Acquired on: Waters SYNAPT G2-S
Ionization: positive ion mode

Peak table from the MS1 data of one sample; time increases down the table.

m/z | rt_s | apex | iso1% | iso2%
697.2133 | 376 | 2.9e3 | - | -
627.2900 | 376 | 2.9e3 | - | -
441.2386 | 376 | 2.6e3 | - | -
287.2362 | 376 | 2.4e3 | - | -
629.3093 | 376 | 1.4e3 | - | -
524.2973 | 376 | 1.3e3 | - | -
662.2798 | 376 | 9.3e2 | - | -
806.5583 | 376 | 8.9e2 | - | -
120.0195 | 380 | 7.8e3 | - | -
661.2670 | 380 | 6.8e3 | - | -
619.1601 | 380 | 6.3e3 | 37 | -
235.0137 | 380 | 5.7e3 | - | -
498.2820 | 380 | 5.6e3 | - | -
635.1352 | 380 | 5.2e3 | - | -
637.2727 | 380 | 4.4e3 | - | -
153.0411 | 380 | 4.2e3 | - | -
677.2443 | 380 | 3.4e3 | 31 | -
327.1409 | 380 | 3.0e3 | - | -
581.1301 | 380 | 2.7e3 | - | -
322.0540 | 380 | 2.3e3 | - | -
219.0359 | 380 | 1.7e3 | - | -
317.0620 | 380 | 1.7e3 | - | -
137.2985 | 380 | 1.6e3 | - | -
601.2721 | 380 | 1.6e3 | - | -
644.1491 | 380 | 1.3e3 | - | -
779.1456 | 380 | 1.2e3 | - | -
705.1310 | 380 | 1.1e3 | - | -
611.2566 | 385 | 8.0e3 | - | -
635.0592 | 385 | 3.9e3 | - | -
619.0860 | 385 | 3.1e3 | - | -
651.0332 | 385 | 2.2e3 | - | -
367.0552 | 385 | 2.2e3 | - | -
137.3328 | 385 | 1.8e3 | - | -
731.3402 | 385 | 1.8e3 | - | -
337.2729 | 385 | 1.7e3 | - | -
393.2405 | 385 | 1.2e3 | - | -
504.2709 | 385 | 1.2e3 | - | -
819.4007 | 385 | 1.1e3 | - | -
313.0513 | 388 | 4.6e3 | - | -
290.1962 | 388 | 3.2e3 | 29 | -
599.2642 | 388 | 3.1e3 | 34 | -
578.3361 | 388 | 2.4e3 | - | -
687.3132 | 388 | 2.4e3 | - | -
534.3070 | 388 | 2.2e3 | - | -
622.3645 | 388 | 2.1e3 | - | -
835.2293 | 388 | 1.9e3 | - | -
328.1750 | 388 | 1.8e3 | - | -
666.3877 | 388 | 1.5e3 | - | -
775.3676 | 388 | 1.4e3 | - | -
541.2606 | 388 | 1.0e3 | - | -
539.2655 | 388 | 5.3e2 | - | -
511.2137 | 392 | 6.2e3 | 20 | -
555.2409 | 392 | 5.1e3 | 31 | -
229.1546 | 392 | 3.2e3 | - | -
385.2053 | 392 | 3.2e3 | - | -
490.2847 | 392 | 3.2e3 | - | -
446.2582 | 392 | 2.8e3 | - | -
308.2178 | 392 | 2.5e3 | - | -
642.1492 | 392 | 2.3e3 | - | -
241.2359 | 392 | 8.8e2 | - | -
149.0238 | 392 | 8.0e2 | - | -
185.1308 | 392 | 6.5e2 | - | -
271.2032 | 392 | 6.2e2 | - | -
558.2242 | 397 | 8.0e3 | - | -
204.0334 | 397 | 7.4e3 | - | -
210.0501 | 397 | 6.5e3 | - | -
264.0540 | 397 | 6.5e3 | - | -
226.0238 | 397 | 6.0e3 | - | -
363.1618 | 397 | 5.4e3 | - | -
149.0597 | 397 | 5.2e3 | - | -
283.1218 | 397 | 5.0e3 | - | -
644.1639 | 397 | 4.1e3 | 52 | -
407.1874 | 397 | 4.0e3 | - | -
185.0975 | 397 | 3.3e3 | - | -
131.0496 | 397 | 3.1e3 | - | -
639.1939 | 397 | 2.7e3 | - | -
429.2336 | 397 | 2.1e3 | - | -
398.1739 | 397 | 2.0e3 | - | -
451.2138 | 397 | 1.8e3 | - | -
436.1282 | 397 | 1.6e3 | - | -
806.5687 | 397 | 1.5e3 | - | -
365.1262 | 397 | 1.3e3 | - | -
418.2778 | 397 | 8.0e2 | - | -
717.3672 | 397 | 7.2e2 | - | -
554.2531 | 400 | 8.2e3 | 23 | 19
319.1355 | 400 | 7.4e3 | - | -
520.2678 | 400 | 7.4e3 | - | -
574.1975 | 400 | 6.6e3 | - | -
694.1465 | 400 | 6.1e3 | - | -
319.2414 | 400 | 3.5e3 | - | -
710.1186 | 400 | 3.3e3 | - | -
643.1556 | 400 | 2.7e3 | - | -
112.0512 | 400 | 2.6e3 | - | -
280.1179 | 400 | 1.8e3 | - | -
321.1380 | 400 | 1.6e3 | - | -
751.2269 | 400 | 1.2e3 | - | -
595.3456 | 400 | 1.2e3 | - | -
525.3737 | 400 | 1.2e3 | - | -
465.2647 | 400 | 9.6e2 | - | -
286.0364 | 400 | 8.0e2 | - | -
282.0478 | 405 | 7.4e3 | - | -
266.0749 | 405 | 4.7e3 | - | -
115.0546 | 405 | 4.4e3 | - | -
210.1232 | 405 | 3.5e3 | - | -
761.2992 | 409 | 6.5e3 | 44 | -
404.1604 | 409 | 6.4e3 | 27 | -
475.1698 | 409 | 6.3e3 | 27 | -
281.0084 | 409 | 5.6e3 | - | -
265.0345 | 409 | 5.3e3 | - | -
243.0437 | 409 | 5.3e3 | - | -
130.0655 | 409 | 4.4e3 | - | -
117.0576 | 409 | 4.1e3 | - | -
179.0677 | 409 | 3.7e3 | - | -
249.0608 | 409 | 3.1e3 | - | -
799.2519 | 409 | 3.0e3 | - | -
251.0436 | 409 | 2.8e3 | - | -
112.1125 | 409 | 2.8e3 | - | -
333.0651 | 409 | 1.6e3 | - | -
578.2825 | 409 | 6.7e2 | - | -
467.1589 | 414 | 2.0e3 | - | -
553.2919 | 414 | 1.9e3 | - | -
221.0355 | 414 | 1.7e3 | - | -
222.1695 | 414 | 1.3e3 | - | -
782.5678 | 414 | 1.1e3 | - | -
136.0758 | 414 | 1.1e3 | - | -
142.0864 | 414 | 8.4e2 | - | -
415.2534 | 414 | 7.5e2 | - | -
761.3916 | 414 | 6.7e2 | - | -
214.0922 | 418 | 5.4e3 | - | -
275.1095 | 418 | 5.0e3 | - | -
112.8959 | 418 | 4.9e3 | - | -
377.0948 | 418 | 4.7e3 | - | -
170.0497 | 418 | 4.4e3 | - | -
176.1281 | 418 | 4.2e3 | - | -
278.1316 | 418 | 4.2e3 | 32 | -
178.1439 | 418 | 2.4e3 | - | -
114.8935 | 418 | 2.2e3 | - | -
663.4509 | 418 | 2.2e3 | 56 | -
252.0515 | 418 | 2.1e3 | - | -
381.0796 | 418 | 1.9e3 | - | -
638.1930 | 418 | 1.8e3 | - | -
153.0228 | 418 | 1.4e3 | - | -
176.8753 | 418 | 1.3e3 | - | -
204.1139 | 418 | 1.2e3 | - | -
503.1053 | 418 | 8.9e2 | - | -
629.3132 | 418 | 7.2e2 | - | -
527.2431 | 418 | 6.9e2 | - | -
103.9560 | 418 | 6.1e2 | - | -
162.1126 | 421 | 6.7e3 | - | -
134.1179 | 421 | 5.1e3 | - | -
360.0769 | 421 | 4.7e3 | - | -
285.1663 | 421 | 4.4e3 | - | -
381.2498 | 421 | 3.4e3 | - | -
176.0658 | 421 | 3.3e3 | - | -
520.3375 | 421 | 2.9e3 | 33 | -
308.2173 | 421 | 2.8e3 | - | -
266.1605 | 421 | 2.5e3 | - | -
189.1347 | 421 | 2.3e3 | - | -
416.2589 | 421 | 1.7e3 | - | -
453.2082 | 421 | 1.7e3 | - | -
409.2838 | 421 | 1.6e3 | - | -
761.3076 | 421 | 1.5e3 | - | -
190.1440 | 421 | 1.5e3 | - | -
497.2350 | 421 | 1.4e3 | - | -
307.1156 | 421 | 1.3e3 | - | -
194.1173 | 421 | 1.3e3 | - | -
122.0718 | 421 | 1.3e3 | - | -
255.0910 | 421 | 1.3e3 | - | -
272.1971 | 421 | 1.1e3 | - | -
140.0023 | 421 | 1.0e3 | - | -
171.1494 | 421 | 8.6e2 | - | -
794.5474 | 421 | 8.1e2 | - | -
585.2931 | 421 | 7.4e2 | - | -
120.1019 | 421 | 7.0e2 | - | -
688.1964 | 421 | 6.6e2 | - | -
432.2938 | 426 | 8.0e3 | - | -
318.0690 | 426 | 6.5e3 | - | -
303.0581 | 426 | 5.6e3 | - | -
558.2942 | 426 | 4.9e3 | - | -
375.2224 | 426 | 4.2e3 | - | -
562.3246 | 426 | 4.0e3 | - | -
468.2799 | 426 | 3.4e3 | - | -
144.0658 | 426 | 3.3e3 | - | -
701.4059 | 426 | 3.2e3 | - | -
226.1802 | 426 | 3.1e3 | - | -
544.3351 | 426 | 3.0e3 | - | -
606.2929 | 426 | 2.9e3 | - | -
524.3684 | 426 | 2.8e3 | - | -
126.0552 | 426 | 2.7e3 | - | -
560.3080 | 426 | 2.7e3 | 27 | -
409.1821 | 426 | 2.6e3 | - | -
249.1337 | 426 | 2.6e3 | - | -
796.5248 | 426 | 2.5e3 | - | -
209.1535 | 426 | 2.4e3 | - | -
568.3373 | 426 | 2.4e3 | - | -
582.2939 | 426 | 2.3e3 | - | -
577.2754 | 426 | 2.1e3 | - | -
522.3530 | 426 | 2.0e3 | 47 | -
844.5214 | 426 | 1.9e3 | - | -
217.1050 | 426 | 1.8e3 | - | -
213.1227 | 426 | 1.7e3 | - | -
265.1128 | 426 | 1.4e3 | - | -
290.2073 | 426 | 1.4e3 | - | -
395.1661 | 426 | 1.3e3 | - | -
168.0655 | 426 | 1.3e3 | - | -
102.0918 | 426 | 1.1e3 | - | -
371.2266 | 426 | 9.6e2 | - | -
327.2000 | 426 | 9.0e2 | - | -
322.0816 | 430 | 6.9e3 | - | -
495.2363 | 430 | 4.8e3 | - | -
102.0554 | 430 | 2.0e3 | - | -
762.2176 | 430 | 1.2e3 | - | -
198.1601 | 435 | 1.2e3 | - | -
578.3338 | 435 | 6.8e2 | - | -
118.1316 | 438 | 7.8e3 | - | -
200.0768 | 438 | 3.5e3 | - | -
360.0092 | 438 | 3.4e3 | - | -
159.0652 | 438 | 2.8e3 | - | -
174.0398 | 438 | 2.7e3 | - | -
344.0362 | 438 | 2.5e3 | - | -
223.1077 | 438 | 2.4e3 | - | -
241.1733 | 438 | 1.6e3 | - | -
328.0622 | 438 | 8.9e2 | - | -
176.0917 | 443 | 3.1e3 | - | -
213.1572 | 443 | 2.3e3 | - | -
166.0330 | 443 | 1.0e3 | - | -
462.2622 | 443 | 8.1e2 | - | -
133.0320 | 447 | 7.7e3 | - | -
188.0054 | 447 | 4.8e3 | - | -
248.0266 | 447 | 3.3e3 | - | -
337.0559 | 447 | 3.2e3 | - | -
168.0327 | 447 | 1.4e3 | - | -
309.0305 | 447 | 7.2e2 | - | -
515.5347 | 447 | 7.1e2 | - | -
834.2199 | 447 | 4.2e2 | - | -
240.1088 | 450 | 8.2e3 | - | -
834.2362 | 450 | 3.9e3 | - | -
196.0828 | 450 | 3.6e3 | - | -
238.0935 | 450 | 3.4e3 | - | -
256.9641 | 450 | 2.5e3 | - | -
194.0226 | 450 | 1.8e3 | - | -
220.0832 | 450 | 1.7e3 | - | -
126.0922 | 450 | 1.4e3 | - | -
150.0589 | 450 | 1.0e3 | - | -
160.9018 | 450 | 1.0e3 | - | -
613.1759 | 450 | 4.8e2 | - | -
564.3501 | 450 | 4.6e2 | - | -
150.0221 | 455 | 2.6e3 | - | -
169.0444 | 455 | 1.8e3 | - | -
243.0956 | 463 | 1.2e3 | - | -
205.0046 | 463 | 1.2e3 | - | -
433.2471 | 467 | 5.2e3 | - | -
294.9980 | 467 | 1.2e3 | - | -
222.1699 | 467 | 9.5e2 | - | -
833.2244 | 467 | 9.3e2 | - | -
209.1729 | 467 | 7.1e2 | - | -
664.0289 | 472 | 7.4e3 | 34 | -
273.0176 | 472 | 7.0e3 | - | -
244.1109 | 472 | 4.7e3 | - | -
165.9748 | 472 | 1.9e3 | - | -
110.0073 | 472 | 1.5e3 | - | -
108.9958 | 472 | 8.2e2 | - | -
274.0066 | 472 | 6.6e2 | - | -
523.0447 | 475 | 7.8e3 | - | -
634.3129 | 475 | 6.6e3 | - | -
272.1964 | 475 | 2.1e3 | - | -
178.1440 | 475 | 2.0e3 | - | -
417.9900 | 475 | 1.8e3 | - | -
342.2380 | 475 | 1.4e3 | - | -
292.9764 | 475 | 7.3e2 | - | -
487.5038 | 475 | 5.3e2 | - | -
444.1615 | 479 | 6.5e3 | 24 | -
398.0194 | 479 | 2.7e3 | - | -
439.0996 | 479 | 1.7e3 | - | -
290.2063 | 479 | 1.5e3 | - | -
326.3770 | 479 | 1.5e3 | - | -
428.1884 | 479 | 1.3e3 | - | -
230.2476 | 479 | 1.2e3 | - | -
562.3125 | 479 | 9.8e2 | - | -
165.9648 | 479 | 9.6e2 | - | -
189.0181 | 479 | 8.8e2 | - | -
739.9307 | 479 | 8.5e2 | - | -
705.1781 | 479 | 8.2e2 | - | -
186.1119 | 479 | 7.7e2 | - | -
245.9712 | 479 | 7.0e2 | - | -
371.2263 | 479 | 6.6e2 | - | -
469.0457 | 484 | 2.8e3 | - | -
284.3306 | 484 | 2.7e3 | 29 | -
256.9635 | 484 | 1.7e3 | - | -
124.0868 | 484 | 8.3e2 | - | -
348.9293 | 487 | 7.5e3 | 8 | 25
185.9598 | 487 | 7.4e3 | - | -
364.9035 | 487 | 7.3e3 | - | -
265.1117 | 487 | 6.0e3 | - | -
473.9347 | 487 | 4.8e3 | - | -
233.0628 | 487 | 4.6e3 | - | -
310.9655 | 487 | 4.5e3 | - | -
511.8992 | 487 | 4.4e3 | - | -
332.9559 | 487 | 4.3e3 | - | -
495.9256 | 487 | 4.3e3 | - | -
344.0312 | 487 | 4.2e3 | - | -
489.9093 | 487 | 4.0e3 | - | -
174.1127 | 487 | 3.8e3 | - | -
636.9045 | 487 | 3.6e3 | - | -
658.8953 | 487 | 3.2e3 | - | -
203.9308 | 487 | 2.8e3 | - | -
642.9208 | 487 | 2.6e3 | - | -
761.9159 | 487 | 2.3e3 | - | -
326.9381 | 487 | 2.2e3 | - | -
212.1025 | 487 | 2.1e3 | - | -
366.9007 | 487 | 2.0e3 | - | -
491.9058 | 487 | 1.2e3 | - | -
497.9229 | 487 | 1.2e3 | - | -
687.1918 | 487 | 8.8e2 | - | -
374.0421 | 487 | 7.5e2 | - | -
118.0656 | 492 | 8.0e3 | - | -
160.0969 | 492 | 5.8e3 | - | -
435.9800 | 492 | 5.1e3 | - | -
281.0480 | 492 | 5.0e3 | - | -
833.0103 | 492 | 4.2e3 | 16 | 43
451.9526 | 492 | 3.8e3 | - | -
137.0601 | 492 | 3.6e3 | - | -
326.9406 | 492 | 3.4e3 | - | -
169.9861 | 492 | 3.4e3 | - | -
598.9473 | 492 | 2.2e3 | - | -
723.9643 | 492 | 2.2e3 | - | -
457.9605 | 492 | 2.1e3 | - | -
479.9506 | 492 | 1.7e3 | - | -
817.0387 | 492 | 1.7e3 | - | -
316.9816 | 492 | 1.4e3 | - | -
187.9569 | 492 | 1.2e3 | - | -
409.1817 | 492 | 1.2e3 | - | -
437.9768 | 492 | 1.1e3 | - | -
420.0139 | 492 | 1.1e3 | - | -
707.9918 | 492 | 1.0e3 | - | -
582.9754 | 492 | 9.5e2 | - | -
453.9488 | 492 | 9.2e2 | - | -
815.0241 | 492 | 8.0e2 | - | -
848.9785 | 496 | 4.5e3 | - | -
826.9975 | 496 | 4.0e3 | - | -
686.0103 | 496 | 3.9e3 | - | -
310.9696 | 496 | 3.8e3 | - | -
134.1178 | 496 | 3.7e3 | - | -
701.9838 | 496 | 2.8e3 | - | -
240.1014 | 496 | 1.9e3 | - | -
247.0511 | 496 | 1.8e3 | - | -
845.5029 | 496 | 1.8e3 | - | -
816.3771 | 496 | 1.6e3 | - | -
295.0007 | 496 | 1.5e3 | - | -
703.9799 | 496 | 1.4e3 | - | -
346.3102 | 496 | 9.4e2 | - | -
795.0562 | 501 | 7.2e3 | - | -
146.0271 | 501 | 6.0e3 | - | -
144.1388 | 501 | 4.1e3 | - | -
828.9936 | 501 | 1.5e3 | - | -
374.2310 | 501 | 1.5e3 | - | -
423.2573 | 501 | 1.1e3 | - | -
664.0292 | 504 | 8.1e3 | - | -
273.0175 | 504 | 8.0e3 | - | -
376.0501 | 504 | 7.2e3 | - | -
148.0041 | 504 | 6.6e3 | - | -
415.0015 | 504 | 5.9e3 | - | -
308.2170 | 504 | 4.3e3 | - | -
648.0567 | 504 | 3.9e3 | - | -
100.0220 | 504 | 3.4e3 | - | -
835.2355 | 504 | 1.8e3 | - | -
165.9751 | 504 | 1.8e3 | - | -
525.0420 | 504 | 1.5e3 | - | -
132.1023 | 508 | 7.6e3 | - | -
205.0680 | 508 | 7.3e3 | - | -
294.1531 | 508 | 6.0e3 | - | -
796.9031 | 508 | 5.9e3 | 156 | -
496.3379 | 508 | 5.6e3 | - | -
212.1282 | 508 | 5.4e3 | - | -
370.1535 | 508 | 5.3e3 | - | -
482.1982 | 508 | 4.6e3 | - | -
158.0815 | 508 | 4.2e3 | - | -
571.8351 | 508 | 4.2e3 | 67 | -
375.2228 | 508 | 3.8e3 | 20 | -
421.1832 | 508 | 3.3e3 | - | -
123.0551 | 508 | 3.2e3 | - | -
503.3168 | 508 | 2.9e3 | - | -
210.1123 | 508 | 2.6e3 | - | -
505.7733 | 508 | 2.6e3 | - | -
520.3364 | 508 | 2.6e3 | - | -
296.1123 | 508 | 2.4e3 | - | -
143.1183 | 508 | 2.4e3 | - | -
385.1485 | 508 | 1.7e3 | - | -
666.3318 | 508 | 1.4e3 | - | -
579.2525 | 513 | 3.5e3 | - | -
445.0837 | 513 | 3.3e3 | - | -
504.2421 | 513 | 3.3e3 | - | -
492.2215 | 513 | 3.2e3 | - | -
429.1093 | 513 | 3.2e3 | - | -
551.3186 | 513 | 2.7e3 | - | -
127.0392 | 513 | 2.1e3 | - | -
532.2547 | 513 | 2.1e3 | - | -
552.2427 | 513 | 1.9e3 | - | -
808.3993 | 513 | 1.6e3 | - | -
544.3366 | 513 | 1.5e3 | - | -
